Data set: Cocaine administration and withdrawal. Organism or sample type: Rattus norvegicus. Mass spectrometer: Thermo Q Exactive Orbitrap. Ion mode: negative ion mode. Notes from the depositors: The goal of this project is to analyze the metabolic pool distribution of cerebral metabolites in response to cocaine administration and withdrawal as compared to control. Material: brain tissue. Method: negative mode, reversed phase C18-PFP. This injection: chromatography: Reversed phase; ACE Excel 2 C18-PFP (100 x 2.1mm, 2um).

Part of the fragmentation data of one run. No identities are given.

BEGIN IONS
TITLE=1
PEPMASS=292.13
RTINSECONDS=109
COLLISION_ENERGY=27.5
100.97 4
130.10 13
161.07 7
202.04 100
232.11 9
244.04 47
273.99 7
END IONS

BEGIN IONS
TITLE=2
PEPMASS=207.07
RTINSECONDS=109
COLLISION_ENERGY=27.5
190.06 100
END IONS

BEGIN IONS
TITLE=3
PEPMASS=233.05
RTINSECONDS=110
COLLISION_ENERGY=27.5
153.06 100
153.98 4
END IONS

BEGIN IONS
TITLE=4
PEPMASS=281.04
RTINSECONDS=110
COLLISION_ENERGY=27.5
135.03 100
136.01 7
149.12 8
190.99 9
249.11 9
262.45 4
263.18 6
END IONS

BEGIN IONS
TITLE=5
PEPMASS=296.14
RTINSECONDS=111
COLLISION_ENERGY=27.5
132.97 9
149.94 100
150.99 6
164.00 6
205.96 13
264.13 7
278.17 4
END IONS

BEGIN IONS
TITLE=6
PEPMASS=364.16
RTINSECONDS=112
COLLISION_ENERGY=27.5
277.10 100
278.19 7
END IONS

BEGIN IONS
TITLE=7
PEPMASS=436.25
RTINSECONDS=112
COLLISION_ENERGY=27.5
274.06 15
316.06 5
346.06 100
347.21 16
376.22 12
400.12 5
418.08 13
END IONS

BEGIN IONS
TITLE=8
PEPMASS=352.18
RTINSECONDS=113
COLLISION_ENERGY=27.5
308.12 100
309.17 7
END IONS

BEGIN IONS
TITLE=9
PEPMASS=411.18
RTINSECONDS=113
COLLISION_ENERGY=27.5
127.93 100
133.91 71
281.37 4
281.98 16
END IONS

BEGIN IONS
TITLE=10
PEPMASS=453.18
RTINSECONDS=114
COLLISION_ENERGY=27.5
187.08 4
213.12 4
221.12 12
231.06 100
232.09 5
337.18 13
343.20 8
435.10 14
END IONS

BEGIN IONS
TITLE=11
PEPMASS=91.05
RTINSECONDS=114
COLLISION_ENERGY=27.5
58.98 6
71.00 10
89.00 4
91.01 100
END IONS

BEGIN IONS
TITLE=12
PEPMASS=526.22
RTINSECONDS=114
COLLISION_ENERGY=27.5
308.19 9
379.16 6
439.19 100
440.27 15
END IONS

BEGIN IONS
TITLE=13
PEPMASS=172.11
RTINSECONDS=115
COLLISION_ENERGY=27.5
154.07 100
172.03 35
END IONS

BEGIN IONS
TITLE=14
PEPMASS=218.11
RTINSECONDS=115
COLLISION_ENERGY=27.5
174.05 100
175.05 7
END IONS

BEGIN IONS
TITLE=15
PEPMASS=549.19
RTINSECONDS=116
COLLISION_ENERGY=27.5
190.04 28
191.93 13
195.97 22
284.17 5
309.92 25
343.22 11
352.00 52
353.31 10
354.10 45
358.05 68
387.02 100
490.14 5
END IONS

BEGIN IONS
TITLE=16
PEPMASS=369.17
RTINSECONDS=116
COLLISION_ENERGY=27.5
172.01 7
173.06 10
190.00 29
199.11 9
202.03 10
207.14 14
243.04 13
248.91 5
259.00 52
260.60 9
261.24 50
271.13 25
279.06 51
288.23 5
321.07 15
333.12 100
351.04 93
352.11 16
END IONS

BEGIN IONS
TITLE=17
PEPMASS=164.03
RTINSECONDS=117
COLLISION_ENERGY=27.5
147.12 100
163.97 30
END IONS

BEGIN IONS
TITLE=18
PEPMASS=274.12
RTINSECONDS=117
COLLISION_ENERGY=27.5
192.06 10
194.05 100
195.04 10
END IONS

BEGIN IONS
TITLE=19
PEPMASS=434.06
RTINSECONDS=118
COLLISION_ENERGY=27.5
191.99 32
193.04 4
241.00 100
242.10 6
354.13 65
355.16 11
END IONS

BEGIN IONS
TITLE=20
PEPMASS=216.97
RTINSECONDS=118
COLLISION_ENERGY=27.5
79.87 7
80.92 16
137.01 100
138.05 7
216.94 10
END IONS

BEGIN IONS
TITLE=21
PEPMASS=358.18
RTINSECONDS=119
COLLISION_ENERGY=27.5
166.93 100
168.05 6
315.14 10
END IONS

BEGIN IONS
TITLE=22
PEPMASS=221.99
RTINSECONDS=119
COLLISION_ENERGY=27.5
178.05 100
END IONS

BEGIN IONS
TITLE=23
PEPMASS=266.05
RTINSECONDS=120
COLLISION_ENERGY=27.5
133.97 100
END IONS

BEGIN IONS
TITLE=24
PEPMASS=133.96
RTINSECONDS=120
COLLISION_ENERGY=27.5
133.26 7
133.95 100
END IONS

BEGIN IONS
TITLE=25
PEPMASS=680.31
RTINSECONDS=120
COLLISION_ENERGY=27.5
194.07 8
221.05 18
340.98 8
383.06 26
407.06 17
425.20 5
485.13 100
486.23 12
672.40 4
END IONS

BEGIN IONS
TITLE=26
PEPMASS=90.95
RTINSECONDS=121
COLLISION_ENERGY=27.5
58.98 6
70.89 6
88.95 4
90.89 100
END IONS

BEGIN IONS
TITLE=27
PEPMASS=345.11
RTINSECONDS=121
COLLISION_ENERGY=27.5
263.09 12
265.11 100
266.15 8
END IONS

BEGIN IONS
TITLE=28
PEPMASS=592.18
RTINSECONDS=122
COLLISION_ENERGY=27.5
193.00 14
236.95 77
238.98 9
354.23 10
533.13 100
573.25 28
574.29 11
END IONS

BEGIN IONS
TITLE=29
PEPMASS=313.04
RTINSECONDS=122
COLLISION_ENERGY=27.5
233.00 100
234.07 14
END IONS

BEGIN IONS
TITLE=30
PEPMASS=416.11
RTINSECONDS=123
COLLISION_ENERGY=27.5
206.10 7
223.10 16
292.15 100
336.08 58
354.12 9
355.07 5
372.17 19
381.11 6
398.07 24
399.05 53
END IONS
